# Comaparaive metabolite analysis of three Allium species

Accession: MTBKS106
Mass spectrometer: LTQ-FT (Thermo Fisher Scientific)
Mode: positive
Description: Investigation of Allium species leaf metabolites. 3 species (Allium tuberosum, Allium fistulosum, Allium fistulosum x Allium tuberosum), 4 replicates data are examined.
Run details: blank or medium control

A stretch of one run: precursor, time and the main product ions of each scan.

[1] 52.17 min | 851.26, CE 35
mz <- c(267.03, 281.02, 355.09, 371.06, 428.90, 444.99, 502.86, 814.48, 815.58, 832.47)
intensity <- c(27, 29, 87, 24, 21, 31, 23, 100, 21, 22)

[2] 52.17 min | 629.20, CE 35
mz <- c(414.74, 415.36, 585.34, 591.25, 592.64, 593.38, 596.84, 597.93, 610.53, 611.53)
intensity <- c(17, 22, 13, 15, 17, 13, 16, 16, 100, 62)

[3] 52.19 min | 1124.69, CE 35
mz <- c(994.61, 995.63, 1037.72, 1038.66, 1065.82, 1066.68, 1067.63, 1096.67, 1105.82, 1106.72)
intensity <- c(4, 8, 2, 5, 55, 100, 6, 5, 13, 25)

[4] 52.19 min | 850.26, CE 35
mz <- c(267.07, 281.07, 355.13, 371.08, 429.04, 444.94, 502.96, 814.51, 830.30, 831.21)
intensity <- c(17, 30, 100, 26, 27, 29, 17, 73, 53, 40)

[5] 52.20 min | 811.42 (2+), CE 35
mz <- c(666.18, 679.86, 680.55, 722.37, 723.10, 736.59, 737.47, 788.09, 1164.52, 1165.59)
intensity <- c(18, 32, 25, 7, 8, 100, 15, 17, 19, 9)

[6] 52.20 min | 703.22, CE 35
mz <- c(355.17, 370.89, 371.98, 428.97, 430.03, 444.94, 446.00, 666.55, 667.60, 685.37)
intensity <- c(37, 54, 38, 77, 87, 65, 64, 96, 100, 71)

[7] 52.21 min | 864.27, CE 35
mz <- c(251.02, 267.02, 281.14, 325.14, 341.10, 355.06, 370.98, 429.01, 444.86, 503.01)
intensity <- c(8, 29, 50, 11, 33, 100, 43, 38, 37, 16)

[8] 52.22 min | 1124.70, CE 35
mz <- c(994.61, 995.62, 1038.67, 1065.65, 1066.64, 1067.62, 1095.75, 1096.78, 1105.68, 1106.64)
intensity <- c(5, 7, 4, 61, 100, 7, 4, 3, 13, 25)

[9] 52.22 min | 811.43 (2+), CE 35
mz <- c(666.52, 680.08, 680.95, 723.11, 736.61, 737.50, 788.09, 793.15, 1164.55, 1165.53)
intensity <- c(8, 55, 9, 9, 100, 22, 16, 8, 16, 11)

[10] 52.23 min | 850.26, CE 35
mz <- c(267.07, 281.10, 355.05, 371.03, 429.03, 502.86, 814.34, 814.98, 830.51, 831.38)
intensity <- c(21, 31, 100, 27, 24, 18, 50, 21, 28, 40)

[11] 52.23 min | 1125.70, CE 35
mz <- c(995.66, 996.60, 1039.70, 1066.07, 1066.70, 1067.63, 1068.61, 1096.59, 1106.64, 1107.69)
intensity <- c(7, 5, 4, 18, 100, 72, 3, 4, 26, 20)

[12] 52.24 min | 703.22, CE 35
mz <- c(355.07, 370.98, 429.09, 430.00, 444.94, 445.93, 666.50, 667.54, 684.58, 685.38)
intensity <- c(43, 72, 67, 92, 52, 77, 48, 100, 51, 77)

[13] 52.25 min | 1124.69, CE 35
mz <- c(863.54, 994.61, 995.67, 1038.66, 1065.86, 1066.68, 1067.71, 1096.69, 1105.69, 1106.67)
intensity <- c(2, 3, 8, 5, 52, 100, 9, 4, 8, 34)

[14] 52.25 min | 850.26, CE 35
mz <- c(281.06, 355.08, 370.93, 429.04, 445.00, 502.96, 813.59, 814.55, 830.62, 831.44)
intensity <- c(27, 100, 18, 21, 15, 16, 17, 71, 52, 20)

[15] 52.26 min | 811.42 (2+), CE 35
mz <- c(665.83, 680.06, 681.05, 722.63, 736.59, 737.47, 788.15, 801.67, 1164.51, 1165.54)
intensity <- c(8, 45, 12, 16, 100, 19, 18, 7, 16, 12)

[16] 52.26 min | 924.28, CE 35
mz <- c(281.15, 325.08, 341.05, 355.10, 370.90, 429.05, 444.88, 502.96, 888.45, 905.46)
intensity <- c(23, 49, 60, 83, 23, 100, 38, 18, 74, 23)

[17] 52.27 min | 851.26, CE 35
mz <- c(281.11, 355.18, 356.13, 371.07, 429.04, 444.90, 502.87, 814.41, 815.48, 832.31)
intensity <- c(32, 100, 22, 18, 23, 33, 24, 84, 32, 31)

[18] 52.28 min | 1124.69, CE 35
mz <- c(864.52, 994.75, 995.66, 1038.71, 1065.65, 1066.64, 1067.62, 1096.69, 1105.80, 1106.66)
intensity <- c(3, 3, 7, 4, 32, 100, 6, 3, 10, 24)

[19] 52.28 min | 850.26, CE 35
mz <- c(267.06, 281.16, 355.00, 370.99, 428.99, 444.84, 502.99, 814.52, 830.50, 831.54)
intensity <- c(24, 35, 100, 25, 24, 31, 25, 85, 56, 44)

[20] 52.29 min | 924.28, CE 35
mz <- c(281.21, 325.06, 341.00, 355.17, 370.94, 428.40, 429.07, 445.13, 518.77, 888.48)
intensity <- c(24, 20, 45, 57, 28, 12, 100, 10, 13, 65)

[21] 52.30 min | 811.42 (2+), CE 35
mz <- c(680.06, 681.04, 722.77, 736.62, 737.59, 788.13, 793.30, 1065.49, 1164.54, 1165.57)
intensity <- c(47, 7, 14, 100, 16, 17, 7, 7, 16, 9)

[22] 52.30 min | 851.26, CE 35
mz <- c(267.05, 281.17, 355.00, 429.06, 444.98, 502.77, 814.04, 814.77, 815.72, 832.00)
intensity <- c(21, 37, 100, 19, 33, 23, 44, 63, 24, 24)

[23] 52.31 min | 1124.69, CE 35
mz <- c(863.51, 994.62, 995.59, 1038.68, 1065.65, 1066.66, 1067.66, 1096.70, 1105.60, 1106.66)
intensity <- c(2, 6, 7, 5, 55, 100, 7, 3, 12, 27)

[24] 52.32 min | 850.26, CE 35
mz <- c(281.11, 341.09, 355.03, 370.92, 444.97, 502.90, 813.68, 814.57, 830.36, 831.26)
intensity <- c(31, 17, 100, 16, 30, 16, 23, 66, 36, 22)

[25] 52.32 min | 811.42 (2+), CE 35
mz <- c(666.08, 680.10, 681.03, 722.61, 736.40, 737.04, 787.94, 788.61, 1164.54, 1165.61)
intensity <- c(22, 77, 18, 22, 100, 100, 20, 22, 25, 18)

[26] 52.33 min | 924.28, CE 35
mz <- c(267.12, 281.11, 325.05, 341.18, 355.18, 370.90, 429.01, 444.83, 503.03, 888.53)
intensity <- c(10, 21, 26, 44, 59, 17, 100, 21, 12, 49)

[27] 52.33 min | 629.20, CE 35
mz <- c(415.28, 436.13, 544.71, 591.24, 592.39, 593.44, 596.43, 599.82, 610.49, 611.62)
intensity <- c(23, 17, 19, 31, 42, 28, 22, 17, 100, 64)

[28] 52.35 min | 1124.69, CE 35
mz <- c(994.57, 995.60, 1037.66, 1038.70, 1065.66, 1066.65, 1067.69, 1096.78, 1105.69, 1106.71)
intensity <- c(4, 7, 3, 3, 48, 100, 6, 3, 12, 21)

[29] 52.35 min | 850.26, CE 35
mz <- c(267.16, 281.06, 341.05, 355.12, 370.94, 428.98, 444.90, 814.43, 830.55, 831.57)
intensity <- c(16, 39, 28, 100, 32, 26, 27, 82, 67, 37)

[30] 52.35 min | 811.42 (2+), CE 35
mz <- c(666.05, 679.88, 680.53, 736.58, 737.52, 787.90, 788.59, 793.22, 1164.57, 1165.56)
intensity <- c(14, 30, 32, 100, 23, 11, 13, 9, 18, 10)

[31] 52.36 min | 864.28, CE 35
mz <- c(251.03, 267.11, 281.10, 325.07, 340.97, 355.06, 370.98, 429.01, 444.98, 502.93)
intensity <- c(10, 23, 40, 9, 25, 100, 32, 26, 29, 11)

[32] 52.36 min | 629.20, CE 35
mz <- c(415.12, 416.14, 437.24, 569.07, 582.19, 592.48, 593.33, 596.36, 610.55, 611.50)
intensity <- c(28, 18, 15, 15, 23, 23, 19, 25, 100, 49)

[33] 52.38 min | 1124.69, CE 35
mz <- c(994.63, 995.67, 1038.60, 1065.77, 1066.64, 1067.68, 1096.69, 1105.66, 1106.63)
intensity <- c(2, 8, 4, 36, 100, 7, 3, 6, 24)

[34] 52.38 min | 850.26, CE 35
mz <- c(267.08, 281.09, 341.05, 355.06, 371.00, 429.05, 502.83, 814.59, 830.66, 831.60)
intensity <- c(32, 54, 22, 100, 28, 32, 23, 82, 59, 25)

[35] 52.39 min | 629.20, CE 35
mz <- c(415.04, 438.58, 469.34, 558.45, 582.21, 591.18, 592.37, 596.39, 610.45, 611.44)
intensity <- c(24, 19, 15, 14, 17, 14, 33, 24, 100, 73)

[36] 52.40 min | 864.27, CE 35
mz <- c(251.09, 267.12, 281.03, 325.13, 341.14, 355.06, 371.03, 429.09, 444.93, 502.87)
intensity <- c(12, 25, 46, 13, 30, 100, 40, 34, 30, 14)

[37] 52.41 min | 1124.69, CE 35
mz <- c(994.56, 995.58, 1038.77, 1065.80, 1066.64, 1067.58, 1096.77, 1105.79, 1106.68, 1107.67)
intensity <- c(3, 8, 4, 40, 100, 9, 4, 7, 27, 3)

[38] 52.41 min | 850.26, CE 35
mz <- c(266.97, 281.18, 355.15, 371.06, 428.96, 502.91, 813.96, 814.72, 830.58, 831.60)
intensity <- c(34, 41, 100, 31, 29, 27, 32, 68, 56, 43)

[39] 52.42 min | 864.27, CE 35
mz <- c(267.07, 281.10, 325.02, 341.09, 355.03, 370.99, 429.00, 444.93, 502.88, 814.67)
intensity <- c(28, 43, 16, 31, 100, 44, 34, 28, 13, 10)

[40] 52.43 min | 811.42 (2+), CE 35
mz <- c(666.59, 680.09, 681.05, 722.69, 736.36, 737.04, 788.10, 801.66, 1164.55, 1165.47)
intensity <- c(12, 83, 15, 24, 100, 85, 29, 13, 21, 15)

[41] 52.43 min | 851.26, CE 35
mz <- c(267.01, 281.09, 341.22, 355.06, 371.10, 429.04, 503.01, 814.03, 814.67, 832.44)
intensity <- c(20, 37, 19, 100, 22, 21, 23, 20, 54, 20)

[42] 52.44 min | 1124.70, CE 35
mz <- c(864.50, 994.78, 995.67, 1038.75, 1065.74, 1066.63, 1067.55, 1096.64, 1105.62, 1106.65)
intensity <- c(3, 2, 6, 3, 38, 100, 6, 4, 6, 25)

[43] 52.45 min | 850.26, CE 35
mz <- c(281.07, 341.12, 355.02, 370.97, 444.84, 502.93, 814.67, 830.38, 831.34, 832.05)
intensity <- c(36, 26, 100, 26, 27, 27, 67, 51, 29, 23)

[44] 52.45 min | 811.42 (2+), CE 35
mz <- c(665.81, 680.08, 681.04, 722.68, 736.61, 737.49, 788.14, 1065.50, 1164.53, 1165.59)
intensity <- c(9, 49, 10, 12, 100, 22, 19, 9, 18, 11)

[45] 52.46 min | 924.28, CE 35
mz <- c(281.08, 325.12, 341.08, 355.10, 371.04, 429.02, 445.04, 888.02, 888.81, 905.43)
intensity <- c(18, 17, 42, 51, 32, 100, 30, 40, 32, 14)

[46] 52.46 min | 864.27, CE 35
mz <- c(267.15, 281.05, 324.94, 341.06, 355.12, 370.91, 428.97, 444.96, 502.82, 814.57)
intensity <- c(32, 45, 15, 31, 100, 42, 36, 25, 15, 14)

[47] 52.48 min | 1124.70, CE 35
mz <- c(864.51, 994.54, 995.54, 1038.76, 1065.64, 1066.63, 1067.61, 1096.71, 1105.65, 1106.67)
intensity <- c(3, 5, 7, 3, 52, 100, 8, 4, 13, 28)

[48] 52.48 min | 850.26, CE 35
mz <- c(281.05, 341.12, 355.06, 370.98, 429.14, 444.90, 502.90, 814.54, 830.44, 831.49)
intensity <- c(43, 19, 100, 25, 28, 34, 25, 92, 68, 37)

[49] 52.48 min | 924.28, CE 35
mz <- c(281.01, 325.14, 341.10, 355.03, 371.08, 429.10, 444.85, 519.01, 888.08, 888.79)
intensity <- c(14, 20, 44, 51, 26, 100, 17, 15, 20, 24)

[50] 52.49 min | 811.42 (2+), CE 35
mz <- c(666.08, 679.79, 680.42, 722.63, 736.55, 737.54, 788.58, 801.81, 1164.56, 1165.54)
intensity <- c(14, 24, 26, 12, 100, 22, 10, 10, 19, 10)

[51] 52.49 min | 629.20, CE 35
mz <- c(265.11, 415.19, 553.52, 583.48, 592.37, 593.47, 596.62, 597.38, 610.46, 611.42)
intensity <- c(11, 21, 10, 11, 30, 26, 13, 20, 100, 55)

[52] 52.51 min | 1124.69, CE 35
mz <- c(863.53, 994.61, 995.63, 1038.75, 1065.81, 1066.69, 1067.70, 1096.77, 1105.68, 1106.69)
intensity <- c(2, 4, 7, 4, 66, 100, 6, 4, 13, 30)

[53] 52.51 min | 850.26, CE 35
mz <- c(267.06, 281.21, 355.06, 371.04, 429.13, 444.99, 502.99, 814.62, 830.50, 831.53)
intensity <- c(25, 29, 100, 28, 27, 22, 19, 80, 64, 36)

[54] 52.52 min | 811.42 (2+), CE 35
mz <- c(666.56, 680.09, 681.04, 722.72, 736.35, 737.06, 788.09, 793.64, 1164.53, 1165.49)
intensity <- c(13, 80, 14, 20, 100, 87, 30, 12, 25, 18)

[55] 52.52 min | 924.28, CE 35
mz <- c(281.15, 325.04, 341.12, 355.15, 370.96, 428.98, 445.04, 502.90, 888.39, 905.53)
intensity <- c(14, 22, 39, 70, 29, 100, 13, 10, 46, 12)

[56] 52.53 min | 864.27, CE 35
mz <- c(251.13, 267.11, 281.14, 325.09, 341.10, 355.08, 370.97, 429.00, 444.83, 502.92)
intensity <- c(10, 32, 46, 12, 29, 100, 37, 27, 27, 14)

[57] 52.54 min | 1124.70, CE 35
mz <- c(994.62, 995.63, 1038.72, 1065.65, 1066.63, 1067.64, 1095.68, 1096.65, 1105.67, 1106.64)
intensity <- c(5, 8, 3, 58, 100, 7, 2, 4, 11, 27)

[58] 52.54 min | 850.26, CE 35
mz <- c(267.12, 281.14, 341.05, 355.12, 370.92, 429.01, 502.89, 814.71, 830.49, 831.69)
intensity <- c(21, 33, 21, 100, 19, 19, 19, 50, 54, 25)

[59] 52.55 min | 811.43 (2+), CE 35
mz <- c(666.09, 680.09, 681.03, 722.65, 736.58, 737.46, 788.11, 801.78, 1164.55, 1165.54)
intensity <- c(11, 47, 10, 14, 100, 17, 18, 8, 17, 11)

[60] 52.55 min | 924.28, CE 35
mz <- c(267.10, 281.22, 325.03, 341.10, 355.01, 370.94, 429.10, 445.05, 888.49, 906.41)
intensity <- c(10, 15, 17, 34, 67, 24, 100, 23, 52, 13)

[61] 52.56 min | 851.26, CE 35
mz <- c(281.05, 355.09, 356.12, 428.92, 446.03, 553.83, 814.31, 815.44, 832.37, 833.14)
intensity <- c(30, 100, 30, 21, 18, 21, 65, 60, 35, 17)

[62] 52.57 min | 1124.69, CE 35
mz <- c(994.51, 995.61, 1038.69, 1065.73, 1066.65, 1067.65, 1096.78, 1105.64, 1106.67, 1107.77)
intensity <- c(3, 8, 4, 41, 100, 8, 3, 8, 26, 3)

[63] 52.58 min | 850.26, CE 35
mz <- c(281.18, 341.08, 355.02, 371.08, 429.02, 444.79, 502.76, 814.56, 830.49, 831.43)
intensity <- c(43, 26, 100, 37, 28, 21, 28, 80, 74, 34)

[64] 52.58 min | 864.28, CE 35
mz <- c(250.99, 267.13, 281.03, 325.09, 341.09, 355.12, 370.98, 429.03, 444.89, 766.45)
intensity <- c(12, 25, 44, 15, 27, 100, 38, 29, 40, 14)

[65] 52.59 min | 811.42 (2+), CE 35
mz <- c(666.50, 680.08, 680.98, 722.61, 736.59, 737.51, 788.15, 1065.53, 1164.54, 1165.55)
intensity <- c(9, 47, 10, 11, 100, 19, 19, 9, 16, 11)

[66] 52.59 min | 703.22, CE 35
mz <- c(356.18, 370.81, 428.99, 430.08, 444.94, 446.02, 665.29, 667.44, 684.61, 685.40)
intensity <- c(38, 53, 88, 87, 72, 67, 40, 100, 47, 37)

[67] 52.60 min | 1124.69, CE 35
mz <- c(994.59, 995.62, 1037.79, 1038.68, 1065.72, 1066.64, 1067.71, 1096.65, 1105.66, 1106.63)
intensity <- c(5, 8, 2, 3, 57, 100, 6, 3, 12, 25)

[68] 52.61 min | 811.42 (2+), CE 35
mz <- c(666.07, 680.14, 681.15, 722.68, 736.36, 737.07, 788.13, 801.72, 1164.54, 1165.55)
intensity <- c(19, 77, 15, 16, 100, 94, 32, 14, 26, 17)

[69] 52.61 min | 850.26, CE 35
mz <- c(267.05, 281.19, 355.08, 371.00, 429.02, 444.93, 502.88, 814.51, 830.48, 831.52)
intensity <- c(22, 34, 100, 35, 33, 18, 19, 72, 58, 33)

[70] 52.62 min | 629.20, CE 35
mz <- c(300.02, 415.30, 515.93, 569.24, 582.58, 591.45, 592.36, 610.50, 611.49, 613.39)
intensity <- c(14, 27, 19, 14, 23, 11, 26, 100, 45, 12)

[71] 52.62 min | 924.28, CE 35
mz <- c(281.15, 325.13, 341.12, 355.08, 371.05, 428.98, 444.88, 503.01, 888.51, 905.42)
intensity <- c(17, 25, 37, 55, 24, 100, 26, 13, 50, 10)

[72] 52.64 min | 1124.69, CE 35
mz <- c(994.56, 995.61, 1037.67, 1038.72, 1065.69, 1066.68, 1067.77, 1096.76, 1105.63, 1106.64)
intensity <- c(6, 7, 3, 4, 63, 100, 4, 3, 13, 24)

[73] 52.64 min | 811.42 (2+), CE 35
mz <- c(666.06, 680.09, 722.65, 736.59, 737.58, 787.80, 788.67, 793.18, 1164.51, 1165.51)
intensity <- c(13, 43, 12, 100, 19, 9, 13, 9, 17, 10)

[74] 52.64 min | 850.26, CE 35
mz <- c(267.09, 281.15, 341.07, 355.09, 371.07, 444.89, 502.92, 814.62, 830.44, 831.45)
intensity <- c(28, 45, 28, 100, 32, 28, 29, 72, 48, 41)

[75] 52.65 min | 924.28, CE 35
mz <- c(325.01, 341.09, 355.11, 371.10, 428.97, 444.99, 553.49, 887.58, 888.57, 905.17)
intensity <- c(23, 39, 76, 36, 100, 24, 12, 10, 42, 11)

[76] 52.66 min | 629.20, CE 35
mz <- c(309.23, 415.32, 516.36, 567.18, 570.49, 592.43, 593.20, 598.36, 610.60, 611.44)
intensity <- c(20, 27, 22, 17, 13, 47, 18, 15, 100, 37)

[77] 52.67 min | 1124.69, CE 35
mz <- c(864.60, 994.69, 995.58, 1038.68, 1065.89, 1066.72, 1067.72, 1096.79, 1105.96, 1106.71)
intensity <- c(2, 3, 8, 4, 30, 100, 8, 4, 7, 24)

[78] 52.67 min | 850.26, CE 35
mz <- c(281.15, 355.07, 370.95, 429.14, 444.92, 502.92, 813.96, 814.60, 830.57, 831.53)
intensity <- c(37, 100, 27, 23, 31, 22, 26, 85, 76, 50)

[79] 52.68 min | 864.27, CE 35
mz <- c(250.98, 267.07, 281.11, 324.99, 341.13, 355.03, 370.99, 429.13, 444.90, 502.91)
intensity <- c(11, 30, 42, 13, 31, 100, 41, 26, 26, 15)

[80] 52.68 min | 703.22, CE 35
mz <- c(371.01, 371.99, 428.98, 430.03, 445.01, 445.89, 666.65, 667.63, 684.69, 685.71)
intensity <- c(59, 55, 70, 100, 57, 67, 78, 53, 56, 75)

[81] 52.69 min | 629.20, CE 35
mz <- c(415.33, 487.18, 569.18, 571.89, 583.37, 586.61, 592.91, 597.34, 610.48, 611.40)
intensity <- c(36, 14, 21, 22, 39, 27, 59, 29, 100, 90)

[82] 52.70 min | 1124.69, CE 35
mz <- c(863.60, 994.59, 995.64, 1038.65, 1065.61, 1066.62, 1067.68, 1096.67, 1105.64, 1106.69)
intensity <- c(2, 4, 7, 4, 45, 100, 7, 4, 8, 23)

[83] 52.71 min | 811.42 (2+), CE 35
mz <- c(666.09, 680.04, 681.02, 722.97, 736.58, 737.50, 787.88, 788.63, 1164.55, 1165.54)
intensity <- c(10, 47, 10, 8, 100, 19, 10, 10, 15, 9)

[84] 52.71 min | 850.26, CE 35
mz <- c(267.10, 281.11, 355.06, 371.02, 428.99, 444.86, 502.88, 814.67, 830.40, 831.37)
intensity <- c(21, 37, 100, 27, 32, 27, 18, 77, 60, 33)

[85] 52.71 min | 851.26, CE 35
mz <- c(267.07, 281.06, 355.13, 371.00, 428.99, 445.07, 502.85, 814.50, 815.59, 832.63)
intensity <- c(20, 38, 96, 31, 38, 25, 26, 100, 21, 21)

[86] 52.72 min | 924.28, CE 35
mz <- c(267.01, 281.08, 325.01, 341.16, 355.10, 371.12, 429.10, 445.00, 888.54, 905.79)
intensity <- c(9, 19, 11, 38, 59, 22, 100, 15, 52, 10)

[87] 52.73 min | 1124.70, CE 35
mz <- c(864.53, 994.64, 995.69, 1038.61, 1065.73, 1066.65, 1067.73, 1096.75, 1105.74, 1106.66)
intensity <- c(3, 4, 8, 5, 40, 100, 7, 3, 10, 23)

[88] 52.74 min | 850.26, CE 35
mz <- c(281.16, 341.05, 355.11, 371.00, 429.13, 445.01, 502.97, 814.53, 830.49, 831.46)
intensity <- c(37, 23, 100, 25, 21, 25, 21, 86, 61, 46)

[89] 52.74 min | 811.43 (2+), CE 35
mz <- c(665.85, 680.13, 681.08, 722.32, 723.08, 736.61, 737.46, 788.06, 1164.56, 1165.63)
intensity <- c(8, 46, 7, 7, 8, 100, 20, 19, 17, 9)

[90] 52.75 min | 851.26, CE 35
mz <- c(281.07, 341.05, 355.08, 356.07, 370.86, 445.19, 502.90, 814.48, 815.55, 832.27)
intensity <- c(41, 31, 100, 35, 37, 25, 21, 99, 39, 41)

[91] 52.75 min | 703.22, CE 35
mz <- c(371.04, 371.98, 429.01, 430.10, 444.91, 445.96, 666.57, 667.56, 684.45, 685.35)
intensity <- c(67, 51, 62, 86, 75, 100, 48, 99, 51, 69)

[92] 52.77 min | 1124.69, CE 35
mz <- c(994.53, 995.60, 1038.67, 1065.76, 1066.67, 1067.59, 1096.81, 1105.68, 1106.66)
intensity <- c(2, 7, 4, 34, 100, 8, 4, 6, 26)

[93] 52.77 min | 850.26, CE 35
mz <- c(281.13, 355.08, 370.98, 428.94, 444.97, 502.87, 813.66, 814.61, 830.45, 831.49)
intensity <- c(34, 100, 20, 25, 24, 22, 16, 67, 51, 40)

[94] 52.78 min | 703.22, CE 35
mz <- c(356.16, 371.08, 429.08, 430.03, 444.94, 446.10, 666.86, 667.67, 684.39, 685.46)
intensity <- c(44, 34, 67, 100, 58, 80, 66, 60, 34, 83)

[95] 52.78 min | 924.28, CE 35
mz <- c(281.08, 325.11, 341.03, 355.11, 370.87, 428.96, 444.88, 865.94, 887.67, 888.49)
intensity <- c(15, 21, 48, 92, 25, 100, 24, 10, 11, 51)

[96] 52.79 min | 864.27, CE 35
mz <- c(251.02, 267.08, 281.03, 325.15, 341.01, 355.13, 371.07, 428.96, 444.96, 502.90)
intensity <- c(9, 22, 43, 12, 26, 100, 38, 28, 32, 14)

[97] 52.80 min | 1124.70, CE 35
mz <- c(994.87, 995.71, 1038.64, 1065.66, 1066.65, 1067.69, 1096.71, 1105.63, 1106.67)
intensity <- c(6, 6, 5, 47, 100, 6, 3, 11, 25)

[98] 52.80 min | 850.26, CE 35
mz <- c(281.09, 355.05, 371.14, 428.92, 445.02, 502.82, 814.00, 814.71, 830.53, 831.37)
intensity <- c(38, 100, 23, 24, 20, 22, 41, 38, 43, 26)

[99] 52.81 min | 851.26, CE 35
mz <- c(267.04, 281.13, 355.04, 356.15, 371.18, 444.99, 814.49, 815.42, 832.18, 833.22)
intensity <- c(23, 35, 100, 35, 40, 34, 72, 51, 36, 36)

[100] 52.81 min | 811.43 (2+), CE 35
mz <- c(666.55, 680.07, 681.02, 722.60, 736.57, 737.54, 787.91, 788.57, 1164.58, 1221.62)
intensity <- c(8, 47, 7, 12, 100, 12, 10, 9, 14, 7)

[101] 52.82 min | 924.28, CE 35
mz <- c(325.11, 340.99, 355.09, 370.97, 429.06, 444.98, 518.85, 887.75, 888.56, 905.72)
intensity <- c(15, 39, 48, 20, 100, 19, 15, 22, 41, 14)

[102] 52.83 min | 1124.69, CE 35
mz <- c(994.59, 995.61, 1038.69, 1065.67, 1066.67, 1067.63, 1096.69, 1105.75, 1106.72)
intensity <- c(2, 7, 3, 25, 100, 6, 3, 5, 25)

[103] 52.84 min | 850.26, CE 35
mz <- c(267.06, 281.06, 355.16, 370.97, 429.05, 445.01, 502.77, 814.57, 830.54, 831.44)
intensity <- c(19, 29, 100, 23, 25, 31, 20, 62, 32, 33)

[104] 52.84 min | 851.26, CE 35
mz <- c(267.11, 281.12, 354.99, 356.14, 371.04, 429.00, 445.05, 814.56, 815.67, 832.62)
intensity <- c(17, 40, 100, 30, 23, 25, 27, 56, 43, 29)

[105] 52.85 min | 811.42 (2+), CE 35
mz <- c(666.13, 679.80, 680.43, 681.09, 736.61, 737.54, 788.13, 793.42, 1164.54, 1165.52)
intensity <- c(12, 23, 23, 8, 100, 13, 19, 13, 13, 11)

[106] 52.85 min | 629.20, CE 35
mz <- c(415.17, 456.04, 586.76, 592.31, 593.47, 597.07, 610.55, 611.50, 612.30, 619.39)
intensity <- c(18, 14, 15, 18, 17, 13, 100, 81, 17, 15)

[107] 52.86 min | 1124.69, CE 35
mz <- c(994.77, 995.66, 1038.68, 1065.78, 1066.67, 1067.78, 1096.68, 1105.66, 1106.66, 1107.72)
intensity <- c(3, 9, 3, 35, 100, 10, 4, 5, 29, 3)

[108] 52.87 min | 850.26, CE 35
mz <- c(267.15, 281.11, 341.07, 355.08, 371.01, 444.87, 502.89, 814.68, 830.40, 831.52)
intensity <- c(20, 39, 20, 100, 25, 25, 20, 65, 43, 25)

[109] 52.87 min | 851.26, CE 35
mz <- c(267.02, 281.04, 341.01, 355.08, 356.11, 370.95, 444.88, 814.26, 815.36, 833.38)
intensity <- c(30, 38, 24, 100, 52, 31, 30, 54, 87, 39)

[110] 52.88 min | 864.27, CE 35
mz <- c(267.09, 281.16, 324.99, 341.02, 355.01, 371.07, 429.06, 444.89, 502.86, 814.66)
intensity <- c(32, 46, 13, 26, 100, 38, 38, 34, 16, 9)

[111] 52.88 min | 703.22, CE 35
mz <- c(370.94, 372.00, 429.07, 430.03, 444.99, 445.94, 666.39, 667.76, 684.68, 685.40)
intensity <- c(55, 42, 64, 100, 55, 58, 41, 60, 45, 43)

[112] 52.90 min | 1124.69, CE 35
mz <- c(994.79, 995.71, 1037.81, 1038.67, 1065.64, 1066.65, 1067.71, 1096.62, 1105.63, 1106.66)
intensity <- c(5, 6, 2, 3, 55, 100, 7, 4, 12, 24)

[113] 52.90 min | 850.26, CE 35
mz <- c(267.12, 281.13, 355.10, 371.01, 428.98, 444.91, 502.99, 814.59, 830.44, 831.48)
intensity <- c(22, 36, 100, 35, 24, 24, 32, 92, 71, 54)

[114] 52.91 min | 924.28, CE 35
mz <- c(281.16, 325.16, 341.10, 355.18, 371.06, 428.99, 444.92, 887.72, 888.47, 905.37)
intensity <- c(27, 19, 53, 66, 36, 100, 23, 19, 50, 22)

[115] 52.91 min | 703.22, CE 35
mz <- c(354.97, 370.97, 429.07, 430.05, 444.93, 445.90, 666.50, 667.57, 684.37, 685.39)
intensity <- c(38, 51, 69, 78, 59, 65, 49, 100, 31, 71)

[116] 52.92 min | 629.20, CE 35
mz <- c(415.30, 455.37, 478.46, 516.38, 560.67, 583.26, 591.49, 592.39, 610.52, 611.40)
intensity <- c(15, 16, 10, 12, 11, 12, 12, 23, 100, 36)

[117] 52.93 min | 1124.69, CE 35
mz <- c(864.54, 994.58, 995.63, 1038.72, 1065.70, 1066.65, 1067.75, 1096.69, 1105.59, 1106.67)
intensity <- c(2, 4, 7, 4, 64, 100, 7, 5, 14, 23)

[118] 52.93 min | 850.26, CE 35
mz <- c(267.02, 281.17, 341.04, 355.04, 371.01, 429.17, 502.94, 814.52, 830.37, 831.31)
intensity <- c(26, 43, 36, 100, 37, 34, 36, 97, 51, 37)
